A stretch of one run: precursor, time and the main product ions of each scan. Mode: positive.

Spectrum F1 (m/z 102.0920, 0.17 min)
strong (>30%): 60.0449 102.0883
medium (5-30%): 60.0801

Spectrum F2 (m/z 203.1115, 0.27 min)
strong (>30%): 82.9981 101.0092 101.9524 102.0940 143.0547 203.1083
medium (5-30%): 60.0457 102.0091 143.0709 161.1024

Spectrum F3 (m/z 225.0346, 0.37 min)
strong (>30%): 104.9936 135.0030 165.0115 225.0340
medium (5-30%): 82.9448 104.9495 112.8908 116.9922 166.9975
weak (<5%): 112.8974

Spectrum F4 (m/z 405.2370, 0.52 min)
strong (>30%): 388.1841
medium (5-30%): 105.0709 106.0744 121.0660 122.0682 267.1221 268.1259
weak (<5%): 93.0714 147.0663 370.1739

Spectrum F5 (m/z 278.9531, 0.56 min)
strong (>30%): 98.9759 149.0225 158.9955 159.0335 201.0445
medium (5-30%): 149.0372 183.0442 219.0569 219.0902 278.9526

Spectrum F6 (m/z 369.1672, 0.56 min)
strong (>30%): 105.0704 369.1688
medium (5-30%): 95.0821 144.9301 165.9529 306.9898 308.9565 309.0024 309.1637 322.9880

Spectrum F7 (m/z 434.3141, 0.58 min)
strong (>30%): 417.2181 434.3130
medium (5-30%): 59.0630 119.0852 120.0900 121.0922 135.0790 136.0825 282.1500
weak (<5%): 281.1333

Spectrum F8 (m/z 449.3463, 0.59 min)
strong (>30%): 449.3445
medium (5-30%): 74.0993 376.2599
weak (<5%): 133.0662 345.0388 414.3289 432.2008

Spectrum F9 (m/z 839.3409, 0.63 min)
strong (>30%): 453.1669
medium (5-30%): 425.1372 463.3668 464.3693 839.3463

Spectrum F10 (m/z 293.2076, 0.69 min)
strong (>30%): 147.1034 232.9281 233.0708 237.1141 275.1865 275.2012
medium (5-30%): 55.0681 210.1140

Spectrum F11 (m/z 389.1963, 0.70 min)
strong (>30%): 333.1372 389.1982
medium (5-30%): 175.0158 176.0173 177.0226 332.1347
weak (<5%): 276.0791 277.0769 331.0501 344.9923

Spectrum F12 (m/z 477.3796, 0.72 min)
strong (>30%): 477.3796
medium (5-30%): 102.1294
weak (<5%): 88.1115 282.2591 331.0475 337.0219 388.2056 393.0892 417.3271 459.3597

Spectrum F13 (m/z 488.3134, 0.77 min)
strong (>30%): 488.3183
medium (5-30%): 102.1293 324.0034 331.1288 367.9924 387.1910 428.0103 471.3368 471.3608
weak (<5%): 393.3204

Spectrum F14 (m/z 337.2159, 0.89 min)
strong (>30%): 337.2159
medium (5-30%): 216.9478
weak (<5%): 152.0500 196.1512 216.8789 236.1395 277.0943 277.1131 319.1919 319.2162

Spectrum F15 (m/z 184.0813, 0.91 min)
strong (>30%): 82.9999 101.0105 124.0209
medium (5-30%): 101.1083 124.0279 143.0612 154.0855 167.0869

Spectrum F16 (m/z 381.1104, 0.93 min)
strong (>30%): 381.1124
medium (5-30%): 200.9781 239.1325 260.9509 261.0378 321.1364 321.1821
weak (<5%): 172.9467 298.9460 339.1782

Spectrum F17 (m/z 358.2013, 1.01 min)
strong (>30%): 256.9639 341.0953 358.2039
medium (5-30%): 91.0601 229.0416
weak (<5%): 98.9785 152.0641 313.1449

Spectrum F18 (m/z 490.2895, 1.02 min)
strong (>30%): 490.2946
medium (5-30%): 146.9829 428.0325 430.0032 431.2183
weak (<5%): 104.1052 285.2383 367.9930 431.2434 473.2603

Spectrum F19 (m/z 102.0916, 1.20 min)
strong (>30%): 60.0477 102.0934
medium (5-30%): 60.0841

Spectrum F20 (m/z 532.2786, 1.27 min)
strong (>30%): 532.2817
medium (5-30%): 104.1065 473.2084
weak (<5%): 435.3625 435.3821 452.3979 489.2573 502.3320 503.3354 515.4222

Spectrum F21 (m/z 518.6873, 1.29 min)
strong (>30%): 455.1931 456.1802
medium (5-30%): 184.0722 319.1937 459.2390 503.3315

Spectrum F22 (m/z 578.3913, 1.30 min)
strong (>30%): 520.3409
medium (5-30%): 184.0739 502.3317 578.3916

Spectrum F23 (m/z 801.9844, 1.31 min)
strong (>30%): 483.2453 542.3152
medium (5-30%): 520.3302 543.3157 543.3351 544.3262 801.9945
weak (<5%): 104.1066 484.2521 520.3798

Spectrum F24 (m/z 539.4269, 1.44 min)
strong (>30%): 503.4122 521.4194 539.4320
medium (5-30%): 391.1451 391.3607 467.3894 479.1653 485.4008 504.4132 522.4210

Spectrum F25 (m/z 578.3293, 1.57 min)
strong (>30%): 578.3308
medium (5-30%): 104.1075 475.2395 518.3253 520.3347
weak (<5%): 221.0169 459.2383 462.2858 518.2953 526.2960

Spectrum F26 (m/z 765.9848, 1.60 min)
strong (>30%): 459.2485 518.3224
medium (5-30%): 765.9824
weak (<5%): 104.1088 519.3265

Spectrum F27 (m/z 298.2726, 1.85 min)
strong (>30%): 298.2770
medium (5-30%): 85.0443 155.0497 281.2529
weak (<5%): 136.9135 270.3171 281.1149 281.1835

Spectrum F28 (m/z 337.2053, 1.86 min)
strong (>30%): 319.1971
medium (5-30%): 122.9706 136.9892 156.9774 170.9967 182.9937 185.0118 199.0314 227.0626 239.0621

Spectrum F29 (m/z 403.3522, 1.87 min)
strong (>30%): 343.1940 403.3489
medium (5-30%): 137.1461 343.1720 359.1723 386.2044
weak (<5%): 123.1121 284.2628

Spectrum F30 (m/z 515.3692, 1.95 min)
strong (>30%): 515.3636
medium (5-30%): 456.2907
weak (<5%): 104.1066 125.0193 166.0845 492.3443 492.3881 493.3376 498.3867 510.3287

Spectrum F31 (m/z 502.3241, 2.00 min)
strong (>30%): 443.2587 502.3253
weak (<5%): 104.1060 401.2074 441.2368 459.2636

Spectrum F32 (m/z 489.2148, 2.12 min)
strong (>30%): 321.0285 377.0933 433.1523 489.2185
medium (5-30%): 147.0197 369.2159

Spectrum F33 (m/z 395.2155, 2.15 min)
strong (>30%): 313.1643 354.1935
medium (5-30%): 156.9817 158.9972 170.9941 185.0146 295.1927 296.2057 377.2313 395.2177

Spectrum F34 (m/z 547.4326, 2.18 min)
strong (>30%): 342.3052 488.2846 547.4335
medium (5-30%): 146.9819 341.3038 487.2867 487.3217 529.4259
weak (<5%): 59.0643 545.6063

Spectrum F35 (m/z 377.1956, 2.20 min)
strong (>30%): 295.1942 377.1993
medium (5-30%): 256.9614 317.1860 321.0324
weak (<5%): 147.0230 222.1059 294.1596 313.2036 336.2281

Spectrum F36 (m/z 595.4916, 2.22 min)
strong (>30%): 559.4756 577.4835 595.4877
medium (5-30%): 279.2316 391.3558 405.3702 417.3419 435.3489 560.4748 578.4814

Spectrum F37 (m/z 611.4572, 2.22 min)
strong (>30%): 295.1939 551.4377
medium (5-30%): 280.2309 355.0803 524.3792 558.4654 576.4792 594.4850 611.4638
weak (<5%): 279.2317

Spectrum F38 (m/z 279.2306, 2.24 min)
strong (>30%): 98.9760 149.0228 159.0325 201.0448 279.2307
medium (5-30%): 158.9970 173.0509 205.0860 219.0554 219.0891

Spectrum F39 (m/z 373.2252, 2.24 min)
strong (>30%): 264.2377 295.1965
medium (5-30%): 95.0875 246.2475 271.9421 338.2655 338.2876 356.1041 356.1254 356.2830

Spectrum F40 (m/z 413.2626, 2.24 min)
strong (>30%): 295.1937 413.2659
medium (5-30%): 312.1670 353.1564 355.2141 396.2547
weak (<5%): 353.2240

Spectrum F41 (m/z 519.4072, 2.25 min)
strong (>30%): 519.4014
medium (5-30%): 239.1577 301.2248 459.1986 460.2487 501.3938
weak (<5%): 239.1757 303.2319 323.2347 502.4088

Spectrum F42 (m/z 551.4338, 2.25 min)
strong (>30%): 295.1952 551.4355
medium (5-30%): 295.2287 507.3594 515.4474
weak (<5%): 184.0712 491.1420 491.3454

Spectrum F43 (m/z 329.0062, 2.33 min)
strong (>30%): 98.9856 174.9908 252.9976 329.0068
medium (5-30%): 80.9758 176.9878 251.0001
weak (<5%): 312.1578

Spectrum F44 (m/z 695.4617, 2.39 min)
strong (>30%): 554.3365 695.4636
medium (5-30%): 104.1078 554.8337 635.4520
weak (<5%): 580.5325 605.1882 634.4237 635.4810 664.2869

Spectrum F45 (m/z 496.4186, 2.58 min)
strong (>30%): 184.0733 479.3915 496.4207
medium (5-30%): 104.1057 283.1783 478.3329
weak (<5%): 133.0844 461.4034 479.3624 479.4295

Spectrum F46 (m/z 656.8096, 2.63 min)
strong (>30%): 581.2438 583.2504 637.3039 639.3110 640.3161
medium (5-30%): 525.1876 527.1887 584.2545 654.3406 656.8109

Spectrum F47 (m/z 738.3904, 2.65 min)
strong (>30%): 102.1286 581.2444 637.3071
medium (5-30%): 102.0909 678.4858
weak (<5%): 525.1728 659.2896

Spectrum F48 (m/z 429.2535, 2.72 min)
strong (>30%): 295.1935 309.2118 429.2512
medium (5-30%): 369.2335
weak (<5%): 165.0890 281.0002 383.3311

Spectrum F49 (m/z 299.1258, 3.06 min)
strong (>30%): 130.9377 187.0010 243.0669 299.1274
medium (5-30%): 96.9531 153.0169 198.1516 281.2477
weak (<5%): 57.0719 238.9368

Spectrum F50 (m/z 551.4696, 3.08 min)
strong (>30%): 515.4550 533.4557
medium (5-30%): 417.3655 487.4461 491.2043 491.2545 491.3414 497.4365 497.4558 533.4909

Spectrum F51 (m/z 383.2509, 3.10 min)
strong (>30%): 323.2253
medium (5-30%): 383.2542

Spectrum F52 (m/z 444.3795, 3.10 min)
strong (>30%): 323.2245 324.2294
medium (5-30%): 309.2054 310.2141 384.2515
weak (<5%): 342.2401 384.2923 409.3620

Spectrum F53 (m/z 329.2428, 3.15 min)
strong (>30%): 98.9849 329.2410
medium (5-30%): 174.9938 176.9896 250.9996 252.9984 312.1636
weak (<5%): 80.9783 253.0175 270.1428

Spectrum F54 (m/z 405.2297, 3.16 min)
strong (>30%): 405.2270
medium (5-30%): 323.2229 345.2031
weak (<5%): 81.0679 105.0740 123.1167 173.1294 323.2450 327.2842 345.2291

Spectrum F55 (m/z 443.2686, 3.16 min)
strong (>30%): 309.2101 323.2268 443.2708
medium (5-30%): 383.2505

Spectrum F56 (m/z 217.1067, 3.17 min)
strong (>30%): 98.9772 128.0602 155.0684 173.0793
medium (5-30%): 69.0816 111.0413 200.1476

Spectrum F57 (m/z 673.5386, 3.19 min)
strong (>30%): 329.2433 673.5330
medium (5-30%): 367.2839 613.5074
weak (<5%): 389.2619 613.4062

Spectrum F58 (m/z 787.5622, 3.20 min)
strong (>30%): 443.2704 727.5391 787.5662
medium (5-30%): 309.2125 383.2480 635.4972 667.5157
weak (<5%): 401.2652 653.5196 653.5415

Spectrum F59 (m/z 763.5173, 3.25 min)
strong (>30%): 763.5267
medium (5-30%): 309.2103 383.2487 401.2534 419.2251 653.4784 653.5043 690.4351 727.5229 727.5512

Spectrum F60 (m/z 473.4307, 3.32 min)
strong (>30%): 88.1130 413.2717 473.4336
medium (5-30%): 88.0815 353.2289 455.3419
weak (<5%): 301.1466 349.2492 455.3946

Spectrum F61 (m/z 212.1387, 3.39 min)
strong (>30%): 170.0936 212.1417
medium (5-30%): 87.0203 127.0869 128.0480 128.0937 170.0547 170.1274 195.1181 195.1265

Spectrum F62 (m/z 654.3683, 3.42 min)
strong (>30%): 637.3351
medium (5-30%): 353.1880 581.2786 654.3650

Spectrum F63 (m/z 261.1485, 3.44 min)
strong (>30%): 98.9756 141.0038
medium (5-30%): 99.9787 140.0027 141.0535 159.0269 159.9903 160.0115 160.0314 201.0632

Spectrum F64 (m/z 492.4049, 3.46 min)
strong (>30%): 102.1293 363.1774 475.2929 492.3993
medium (5-30%): 251.0473 307.1029 419.2253 419.2539 475.3073 475.3188

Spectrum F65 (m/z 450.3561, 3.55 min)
strong (>30%): 59.0625 60.0827 149.0201 349.2351
medium (5-30%): 60.0686 349.2673 367.2040 391.2852 415.3500 433.2371

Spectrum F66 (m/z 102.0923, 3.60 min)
strong (>30%): 60.0475 102.0931
medium (5-30%): 60.0837

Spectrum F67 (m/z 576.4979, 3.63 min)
strong (>30%): 279.2299 559.4705 576.4950
medium (5-30%): 333.2530 523.4409 541.4647
weak (<5%): 173.1351 261.2190 305.2430 403.3562

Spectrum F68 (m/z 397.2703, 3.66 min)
strong (>30%): 397.2735
medium (5-30%): 323.2271 337.2464
weak (<5%): 101.0592 173.0389 216.9507 256.9694 276.9408 285.1696 337.0920

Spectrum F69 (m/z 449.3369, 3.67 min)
strong (>30%): 59.0630
medium (5-30%): 285.0024
weak (<5%): 84.0814 328.9824 389.0163 431.3483

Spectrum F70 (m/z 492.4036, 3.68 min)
strong (>30%): 102.1286 363.1731 475.2990 492.4079
medium (5-30%): 251.0423 307.1104 391.2858 419.2365
weak (<5%): 60.0832 149.0232

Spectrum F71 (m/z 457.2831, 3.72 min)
strong (>30%): 323.2253 457.2859
medium (5-30%): 285.1638 337.2458 379.2451 397.2641 397.2966
weak (<5%): 285.1881

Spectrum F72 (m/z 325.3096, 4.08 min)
strong (>30%): 88.1139 127.0871 163.1494 180.1738 208.1668 223.1067 224.1054 293.2793 307.2962 308.2587

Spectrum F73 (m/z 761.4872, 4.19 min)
strong (>30%): 219.1741 761.4790
medium (5-30%): 184.0728 701.4072 744.4629
weak (<5%): 179.1062 185.0759 623.2547 657.3837 688.3978

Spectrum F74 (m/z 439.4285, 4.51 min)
strong (>30%): 102.0926 338.3419 376.2904
medium (5-30%): 60.0477 102.1265 207.2003 282.2765 407.3927 421.3947
weak (<5%): 214.9564

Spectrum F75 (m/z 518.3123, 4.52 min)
strong (>30%): 360.3200 518.3121
medium (5-30%): 180.9768 458.2905
weak (<5%): 180.9914 458.3493

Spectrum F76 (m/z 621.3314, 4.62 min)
strong (>30%): 509.1859 565.2490
medium (5-30%): 215.1434 223.0518 271.2054 279.1151 335.1776 397.0605 433.1539 453.1240

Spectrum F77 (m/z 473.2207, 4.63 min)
strong (>30%): 417.1597 473.2224
medium (5-30%): 147.0213 361.0982
weak (<5%): 147.1181 165.0318 229.0025 305.0354

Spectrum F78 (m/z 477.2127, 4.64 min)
strong (>30%): 335.1799 361.0956 417.1600
medium (5-30%): 215.1435 223.0506 271.2094 279.1119 305.0374
weak (<5%): 159.0790 243.1790

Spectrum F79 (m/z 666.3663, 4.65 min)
strong (>30%): 621.3126 666.3701
medium (5-30%): 509.1874 565.2518
weak (<5%): 433.1479

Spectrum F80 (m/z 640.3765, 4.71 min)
strong (>30%): 623.3151
medium (5-30%): 510.1879 511.1899 567.2524
weak (<5%): 455.1268 566.2492

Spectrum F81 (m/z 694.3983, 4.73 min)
strong (>30%): 694.3993
medium (5-30%): 74.0987 579.5347 621.3090
weak (<5%): 184.0715 407.2444 453.1267 509.1797 565.2456 622.3314

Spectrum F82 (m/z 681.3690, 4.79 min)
strong (>30%): 621.3091
medium (5-30%): 335.1766 453.1223 509.1846 565.2469 681.3750
weak (<5%): 279.1144

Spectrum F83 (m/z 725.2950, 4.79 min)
strong (>30%): 643.2941 725.2911
medium (5-30%): 684.2359
weak (<5%): 624.3157

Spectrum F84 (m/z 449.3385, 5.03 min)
strong (>30%): 59.0633 449.3346
medium (5-30%): 419.2210
weak (<5%): 84.0891 125.0630 264.1373 364.1892 389.3426 431.3966 431.4200

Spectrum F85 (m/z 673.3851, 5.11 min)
strong (>30%): 184.0716
medium (5-30%): 493.4615 548.0236 630.4506 655.5348 673.3947

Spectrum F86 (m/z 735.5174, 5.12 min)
strong (>30%): 697.5277 705.5064 735.5200
medium (5-30%): 514.4589 638.4583 675.9675 676.4665 677.5523 698.5229 706.0104

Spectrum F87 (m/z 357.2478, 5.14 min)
strong (>30%): 162.9473 222.0130 236.2360 348.2453
medium (5-30%): 118.9204 125.0026 180.9577 348.7397

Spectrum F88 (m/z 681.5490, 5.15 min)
strong (>30%): 681.5515
medium (5-30%): 498.4840 622.4794
weak (<5%): 468.4805 474.4825 492.5073 621.3085 639.3262

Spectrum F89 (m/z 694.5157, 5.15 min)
strong (>30%): 694.5195
medium (5-30%): 474.4607 492.4775 579.5331
weak (<5%): 448.7833 474.4922 475.4625 624.3984 654.4117 664.9706

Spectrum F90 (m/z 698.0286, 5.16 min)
strong (>30%): 514.4573 515.4619 638.4543 639.4561
medium (5-30%): 698.0253
weak (<5%): 474.4678 492.4888

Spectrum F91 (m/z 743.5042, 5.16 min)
strong (>30%): 184.0766 684.4996 713.4789 743.4975
medium (5-30%): 602.5374 665.0189 684.4440 697.4982 698.5386 713.5054

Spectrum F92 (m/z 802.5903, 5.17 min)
strong (>30%): 784.5872 802.5925
medium (5-30%): 184.0726

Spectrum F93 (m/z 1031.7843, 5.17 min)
strong (>30%): 1031.7935
medium (5-30%): 694.5062 837.4753
weak (<5%): 474.4551

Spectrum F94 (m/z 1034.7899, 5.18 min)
strong (>30%): 638.4521 697.5060 697.5299 698.5381 1034.7889
medium (5-30%): 514.4615 514.4743 665.4648 698.5162 723.5508

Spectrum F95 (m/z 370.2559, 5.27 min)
strong (>30%): 162.9456 370.2573
medium (5-30%): 118.9239 222.0171 262.2502 361.2424 361.2685
weak (<5%): 136.9250 264.2580 361.7585

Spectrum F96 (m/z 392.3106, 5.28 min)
strong (>30%): 149.0233 150.0266
medium (5-30%): 167.0334 168.0366 280.1595
weak (<5%): 262.1523 279.1597

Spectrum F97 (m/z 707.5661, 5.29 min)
strong (>30%): 707.5656
medium (5-30%): 524.5001 648.4936
weak (<5%): 494.4924 500.4794 518.4939

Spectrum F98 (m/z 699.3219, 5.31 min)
strong (>30%): 516.4852 640.4636
medium (5-30%): 516.4662 640.4990 697.4940
weak (<5%): 146.9771 184.0707

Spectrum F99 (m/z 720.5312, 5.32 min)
strong (>30%): 720.5302
medium (5-30%): 500.4799 518.4907
weak (<5%): 184.0719 280.2659 461.7934 501.4926 650.4261 680.4241 690.9987

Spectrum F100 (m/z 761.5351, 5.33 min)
strong (>30%): 723.5330 731.5247 761.5361
medium (5-30%): 184.0730 219.1734 540.4703 632.3351 664.4756 688.3857 744.4413

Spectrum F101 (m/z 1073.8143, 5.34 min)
strong (>30%): 723.5414 1073.8176
medium (5-30%): 540.4714 664.4675 724.5505
weak (<5%): 723.5940

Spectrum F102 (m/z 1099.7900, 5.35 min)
strong (>30%): 723.5490 1099.7993
medium (5-30%): 540.4665 700.5428 723.5914 724.5269 922.5702 979.4618
weak (<5%): 664.4489 664.4780

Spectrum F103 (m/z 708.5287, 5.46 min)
strong (>30%): 708.5337
medium (5-30%): 488.4830 506.4933 678.9921
weak (<5%): 184.0731 280.2583 649.4630 649.4924 668.4323 706.2686

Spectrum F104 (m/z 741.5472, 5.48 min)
strong (>30%): 741.5513
medium (5-30%): 558.4840 682.4783 711.5304
weak (<5%): 458.7872 528.4588 558.5394 652.4808 653.4791 682.4125

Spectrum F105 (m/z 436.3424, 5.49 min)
strong (>30%): 149.0218 391.2776 391.2986 436.3366
medium (5-30%): 167.0350 271.9910 353.1861 353.1980 383.2581 401.3372

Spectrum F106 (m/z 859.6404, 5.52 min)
strong (>30%): 413.2666 859.6328
medium (5-30%): 469.3648 799.4885
weak (<5%): 829.9985

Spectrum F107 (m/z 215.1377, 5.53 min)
strong (>30%): 89.0340 113.9515 131.0808 154.9772 173.1293 198.1300
medium (5-30%): 113.0360 131.9588 198.1423 215.1337

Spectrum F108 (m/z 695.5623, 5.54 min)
strong (>30%): 636.4902 695.5681
medium (5-30%): 512.5004 580.5289
weak (<5%): 482.4921 488.4759 580.5573 693.3961

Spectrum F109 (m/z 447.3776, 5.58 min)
strong (>30%): 149.0225 447.3773
medium (5-30%): 85.1034 141.1641 289.1833 429.3745
weak (<5%): 167.0317 307.1915 429.3909 430.3820

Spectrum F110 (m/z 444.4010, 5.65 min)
strong (>30%): 185.1172 427.3801
medium (5-30%): 139.1087 139.1223 203.1268 297.2457 315.2603 427.4064 427.4246 444.4020

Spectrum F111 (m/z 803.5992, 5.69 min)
strong (>30%): 219.1745 220.1780 786.5323
medium (5-30%): 221.1808 620.4730 744.4642
weak (<5%): 184.0738 730.4676

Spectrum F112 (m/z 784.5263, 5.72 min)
strong (>30%): 184.0731 219.1739
medium (5-30%): 185.0743 186.0804 625.5347 667.4915 726.5325 726.5692 766.5363 782.0786

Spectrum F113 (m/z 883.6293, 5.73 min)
strong (>30%): 823.5229 883.6325
medium (5-30%): 100.1113 304.0256 606.5559 720.4180
weak (<5%): 604.5474 606.5306 764.4424 801.5371

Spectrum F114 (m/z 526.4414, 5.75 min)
strong (>30%): 229.1792 337.2764 491.4073 491.4270 526.4426
medium (5-30%): 95.0867 155.1382 337.2565 485.3849 509.4246

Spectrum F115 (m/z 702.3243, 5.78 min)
strong (>30%): 184.0744
medium (5-30%): 185.0787 667.1845
weak (<5%): 185.0651

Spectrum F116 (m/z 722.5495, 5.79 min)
strong (>30%): 722.5488
medium (5-30%): 520.5082 693.0134
weak (<5%): 184.0722 185.0695 280.2643 502.4824 502.5065 521.4853 693.5246

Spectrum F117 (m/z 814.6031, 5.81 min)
strong (>30%): 756.5533
medium (5-30%): 184.0736 631.4774 814.6001
weak (<5%): 755.4683

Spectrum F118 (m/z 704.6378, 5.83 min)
strong (>30%): 184.0729 185.0753
medium (5-30%): 124.9999 686.5676 702.3319
weak (<5%): 86.0976

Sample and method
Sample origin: Homo sapiens
Study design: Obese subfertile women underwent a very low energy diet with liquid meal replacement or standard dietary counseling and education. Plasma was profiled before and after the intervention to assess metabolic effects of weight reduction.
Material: plasma
Study: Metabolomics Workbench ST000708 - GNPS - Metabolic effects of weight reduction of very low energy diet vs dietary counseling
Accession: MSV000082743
